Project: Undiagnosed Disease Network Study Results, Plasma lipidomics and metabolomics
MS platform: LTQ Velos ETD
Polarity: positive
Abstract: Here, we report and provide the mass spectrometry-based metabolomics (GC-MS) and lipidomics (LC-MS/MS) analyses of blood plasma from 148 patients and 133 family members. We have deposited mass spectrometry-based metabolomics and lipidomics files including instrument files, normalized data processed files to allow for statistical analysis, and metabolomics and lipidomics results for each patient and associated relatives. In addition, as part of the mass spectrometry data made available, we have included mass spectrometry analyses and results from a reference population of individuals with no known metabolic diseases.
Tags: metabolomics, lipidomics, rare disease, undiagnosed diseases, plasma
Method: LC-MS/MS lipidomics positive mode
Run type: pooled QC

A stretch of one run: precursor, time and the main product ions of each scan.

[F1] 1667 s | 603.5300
m/z 584.5691;2330 547.5733;2422 546.6057;8360 529.5698;3775 528.5757;7741 510.5783;2839 340.3793;3706 339.3602;6583 338.3675;1874 321.3827;4756 320.3706;9999 319.3359;8939 266.3317;5266 263.3019;6546

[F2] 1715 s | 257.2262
m/z 229.2561;1058 215.1874;1482 201.1176;4641 187.1777;1968 175.1803;9999 173.0946;790 163.1523;1065 161.1141;7958 149.1022;3964 147.1198;5873 135.0974;5073 133.1643;1015 121.0581;2693 109.1440;986

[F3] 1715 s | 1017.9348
m/z 737.7742;318 729.6837;431 649.6392;5698 647.6491;2514 565.5208;668 493.4830;811 369.3759;9999

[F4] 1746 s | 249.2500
m/z 231.1661;1011 132.1254;9999 118.1059;2505

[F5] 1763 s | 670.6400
m/z 653.5245;6131 652.6758;9999 635.6614;1467 634.8721;1387 612.4257;1052 611.4421;1502 610.5660;2334 555.2732;1447 370.4056;3218 369.3889;2543 312.2895;1999 311.3287;2590 303.3645;3342 283.3167;4041

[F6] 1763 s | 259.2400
m/z 231.2732;1380 217.2258;1772 203.2007;9999 189.1998;4062 177.1746;2001 175.1820;3164 163.1796;2810 149.1767;2359 147.1429;6972 135.1058;1658 133.0912;4006 119.1236;1268 109.1281;1404 95.1331;1642

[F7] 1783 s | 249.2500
m/z 231.1631;1142 132.0677;9999 118.1228;2612

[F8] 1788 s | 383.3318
m/z 383.3366;9999 365.2999;1146 327.1340;244 325.1737;152 323.2072;284 309.1940;120 301.2630;153 295.1401;239 281.2504;110 257.2634;114 253.1569;142 251.1991;102 247.2111;216 157.0880;115

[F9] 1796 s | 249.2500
m/z 231.1246;1099 132.0893;9999 118.1401;2968

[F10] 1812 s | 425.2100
m/z 408.2953;2203 407.2918;7070 406.4296;1521 389.2632;860 379.2516;943 367.1934;1543 365.1820;9999 351.1307;915 337.1714;1223 295.0471;1575 293.1609;809 281.0469;988 237.1469;769 123.0220;983

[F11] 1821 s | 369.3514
m/z 369.3468;9999 287.3143;4112 273.2753;2883 259.2826;3720 257.2775;4323 243.2587;6671 233.2723;3898 229.2250;2353 215.2210;2590 203.2206;3310 189.2108;3361 161.2028;4623 147.1810;2997 135.1794;3465

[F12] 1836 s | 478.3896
m/z 478.3844;9999 469.5724;735 461.3264;4818 460.4239;4499 459.5255;1050 443.2839;1223 435.2408;741 421.3308;891 420.3444;834 419.2169;1257 418.2338;1569 417.3744;528 393.2437;772 365.2237;574

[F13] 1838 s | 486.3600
m/z 450.1854;5382 437.9247;5274 426.9819;4912 351.1726;5665 332.0489;5410 319.0762;5003 296.9499;6402 294.6803;4577 283.2634;9999 277.0798;4605 265.1418;7358 145.9673;6338 123.0410;5099 102.1242;5127

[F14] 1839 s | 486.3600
m/z 469.2268;6509 468.3387;5273 451.2646;1159 443.3706;475 441.4538;620 428.2534;1506 426.1693;2187 425.0759;674 411.3236;527 401.2022;1404 399.1860;9999 396.2849;504 356.2664;445 255.1751;567

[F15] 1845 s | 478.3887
m/z 478.3863;9999 469.3636;538 461.2591;5525 460.3326;4060 459.5592;1859 443.2577;1146 442.2473;693 421.1618;1061 420.1402;826 419.1685;2076 418.2376;1793 415.0243;531 393.1539;745 391.1843;779

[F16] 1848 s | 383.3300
m/z 383.3298;9999 366.2363;123 365.2363;1133 347.3116;97 337.2808;96 327.1108;288 325.2244;100 323.2023;361 309.2421;91 295.1321;167 253.1525;235 251.1667;105 247.2170;128 157.1105;93

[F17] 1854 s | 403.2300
m/z 386.2341;494 385.2872;2171 384.3502;680 367.4056;349 361.2616;585 343.1484;771 329.1590;3912 284.2817;2977 283.3029;9999

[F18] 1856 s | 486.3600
m/z 469.3432;7342 468.2863;7532 451.2272;1335 450.3331;948 442.2554;648 428.2547;1227 426.2901;3182 423.0240;613 413.3864;509 401.1791;1485 399.2472;9999 398.2739;928 360.2174;483 354.3105;499

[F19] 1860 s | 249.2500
m/z 231.1837;1091 132.1485;9999 118.1437;2397

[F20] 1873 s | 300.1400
m/z 283.1180;9510 282.1442;9999 272.1509;816 265.1909;777 258.1515;1662 256.1617;1001 254.2493;1644 244.1531;793 243.2658;1035 241.2308;1167 240.1508;2835 225.2354;863 200.0723;2995 199.1182;3598

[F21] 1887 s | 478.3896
m/z 478.3934;9999 469.1709;563 461.2701;5197 460.3733;4266 443.2298;1249 442.3318;579 421.2620;1074 420.1920;940 419.2667;1173 418.2419;1589 415.3401;709 393.1407;1158 391.3083;499 337.2996;537

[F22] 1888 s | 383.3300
m/z 366.2375;925 365.2328;9999 347.2293;1007 327.0702;2741 325.1532;1201 323.1868;2591 301.2184;840 295.1493;1707 253.1009;1461 247.2289;1108 239.2538;1002 163.1433;853 157.0755;960 137.0956;851

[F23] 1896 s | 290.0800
m/z 273.1334;6674 272.2778;1324 271.2047;644 255.1937;456 247.9601;2846 229.9722;9999 227.0443;1284 169.1086;626

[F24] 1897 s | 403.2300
m/z 384.2288;680 284.2672;1919 283.2639;9999

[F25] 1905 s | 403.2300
m/z 384.2293;716 284.2673;2300 283.2640;9999

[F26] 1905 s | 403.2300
m/z 386.2262;485 385.3098;2174 384.3496;736 367.2678;316 361.1694;527 345.1641;355 343.1855;633 329.1289;4259 284.3101;3068 283.3127;9999

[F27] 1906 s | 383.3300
m/z 383.3268;9999 366.1664;149 365.2591;1042 327.0776;303 325.2325;121 323.1913;270 309.1205;91 301.2363;116 295.1490;177 253.1575;166 247.2341;122 157.1842;96 137.0639;93 123.0603;120

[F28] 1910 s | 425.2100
m/z 408.4089;2493 407.2826;6877 406.4199;1774 389.3248;869 383.2812;865 381.2390;1058 379.2873;1001 367.2295;1906 365.2462;9999 351.2277;1087 337.2309;1358 295.2314;1545 281.1700;892 237.0843;1078

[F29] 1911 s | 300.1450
m/z 283.1752;7565 282.1602;9999 264.1815;533 258.3203;554 256.2112;583 254.2554;1343 243.2185;482 240.2458;1749 237.1770;586 226.1938;422 225.1749;520 200.0893;2793 199.1027;2770 168.1316;518

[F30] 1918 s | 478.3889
m/z 478.3834;9999 469.3530;577 461.2807;4964 460.3473;4509 459.3418;961 443.3182;1159 442.4211;552 421.1769;875 420.2744;729 419.1885;1267 418.1748;1473 415.4603;680 393.0905;966 391.2943;605

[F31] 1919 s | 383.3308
m/z 366.1551;1127 365.2320;9999 347.3536;953 337.2422;1019 327.0861;2764 325.2227;1026 323.1853;2868 309.2458;1056 301.2169;1449 295.2126;1567 253.1599;1681 251.1748;926 247.1938;1364 137.1231;799

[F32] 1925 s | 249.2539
m/z 231.1204;1014 132.1327;9999 118.1216;2905

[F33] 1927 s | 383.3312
m/z 383.3275;9999 366.3045;129 365.2912;1108 347.3870;124 327.0617;312 325.1713;124 323.2603;388 301.2209;117 295.2019;203 253.1157;190 247.1693;115 239.1298;99 209.0297;103 123.0672;117

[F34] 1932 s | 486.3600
m/z 448.6554;4563 416.3658;4571 378.3766;5652 375.3369;6260 343.2298;7419 283.2628;9999 236.8656;5693 234.2093;5167 123.0428;4962 122.8302;6021 106.0497;6330 99.0261;4522

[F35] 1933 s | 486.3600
m/z 469.3988;5615 468.4235;5857 451.2867;1296 450.3524;627 442.3015;803 441.4326;696 428.2950;1433 427.2405;904 426.3432;2100 425.3571;696 423.3692;768 401.2473;1617 399.3199;9999 360.2765;498

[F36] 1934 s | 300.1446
m/z 300.1438;9999 283.1694;1494 282.1659;2069 265.1416;131 264.1281;200 256.2169;142 254.1606;185 243.1486;123 241.2710;121 240.2175;395 239.2507;177 211.2210;124 200.1505;431 199.0917;651

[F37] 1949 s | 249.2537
m/z 231.1216;1005 132.1231;9999 118.1033;2907

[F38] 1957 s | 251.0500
m/z 233.1461;9999 215.2408;1610 209.1498;2320 207.1552;554 205.1189;1456 195.1333;550 193.1562;1307 191.1183;1737 175.0854;3933 163.1872;962 149.1100;639 132.1203;847 123.1039;1948 117.0615;1340

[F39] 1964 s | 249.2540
m/z 231.1119;1116 132.1096;9999 118.1036;2993

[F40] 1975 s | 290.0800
m/z 273.1152;6259 272.2746;1078 271.1723;770 248.0659;2224 229.9607;9999 227.0885;1457 169.1273;548 106.1308;329

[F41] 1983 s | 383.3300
m/z 365.2990;9999 347.3289;943 337.4047;941 327.1057;2369 325.1559;960 323.2144;2816 309.2438;790 301.2755;1028 295.1362;1702 253.1540;1758 247.2032;943 239.2085;785 163.1748;812 123.1482;687

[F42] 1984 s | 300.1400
m/z 283.1402;8176 282.1817;9999 265.0854;818 264.1070;725 259.0512;812 258.1504;1036 256.0833;691 254.2077;1243 242.0939;753 241.2080;591 240.2216;2419 225.0742;788 200.0733;3390 199.0583;4080

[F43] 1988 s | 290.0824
m/z 273.1273;7333 272.2442;1234 271.2420;767 247.9834;2477 230.0252;9999 229.2907;537 227.1335;1332 169.1072;612

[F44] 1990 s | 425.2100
m/z 408.3294;1716 407.3087;7458 406.3721;1405 389.1733;1228 383.0602;876 367.2059;1220 365.2311;9999 351.1716;693 337.2124;975 295.1418;1644 281.1231;829 267.1437;721 253.2377;703 239.0746;727

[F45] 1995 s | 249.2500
m/z 231.1664;1051 189.1036;301 132.1479;9999 118.1411;2763

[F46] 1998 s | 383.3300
m/z 366.1525;977 365.2753;9999 337.2326;786 327.0314;2839 325.1972;1386 323.1778;2500 309.1458;974 301.2115;1076 295.1217;1510 253.2129;1778 251.0466;764 247.2122;946 157.0742;767 137.0748;763

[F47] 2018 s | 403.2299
m/z 386.2685;496 385.2869;2335 384.3293;628 367.2597;409 361.2142;355 343.1373;513 329.1443;3917 284.2900;2855 283.2743;9999

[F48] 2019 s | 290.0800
m/z 273.1298;5576 272.2196;1225 271.2961;471 255.1910;340 248.1192;2101 230.0027;9999 227.0766;1152 169.0816;565

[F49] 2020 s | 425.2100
m/z 408.2599;2080 407.2647;6765 406.3325;1405 389.3481;818 382.9538;704 379.2130;1010 367.2345;1357 365.2083;9999 351.2324;1064 337.2257;1227 311.1426;843 295.1425;1407 239.1673;746 237.0423;946

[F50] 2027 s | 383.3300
m/z 366.0860;1026 365.2949;9999 337.2082;899 327.0930;3154 325.2245;1168 323.1804;2484 309.2324;772 301.1775;772 295.0808;1920 253.1367;1722 247.2479;1112 239.2221;967 163.1734;794 157.0839;907

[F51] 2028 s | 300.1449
m/z 300.1465;9999 283.1174;1401 282.1554;1533 281.1064;101 265.2354;128 259.0331;100 258.2183;115 254.1906;140 243.2387;140 241.2970;170 240.1572;311 226.1864;105 200.0467;464 199.0294;677

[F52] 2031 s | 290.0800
m/z 273.1202;5805 272.2608;1035 271.2658;512 255.0388;497 248.0308;2126 229.9657;9999 227.1259;1138 169.1569;604

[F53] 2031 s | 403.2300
m/z 384.2288;725 284.2672;1907 283.2637;9999

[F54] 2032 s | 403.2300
m/z 386.2695;610 385.2895;2071 384.3036;672 367.3305;303 361.2638;432 345.2429;307 343.0100;615 329.1035;3869 284.2754;3162 283.2929;9999

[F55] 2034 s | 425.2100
m/z 408.2512;2453 407.2610;6727 406.4809;1527 389.2652;835 379.1261;884 367.1975;1494 365.1997;9999 351.2462;994 343.0760;871 337.1537;1573 323.2640;750 295.1389;1452 267.1876;775 237.1791;890

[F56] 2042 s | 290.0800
m/z 273.1285;6459 272.2263;1257 271.1422;345 255.0353;453 248.0349;2390 230.0023;9999 227.1169;1288 185.0907;423 169.0696;713
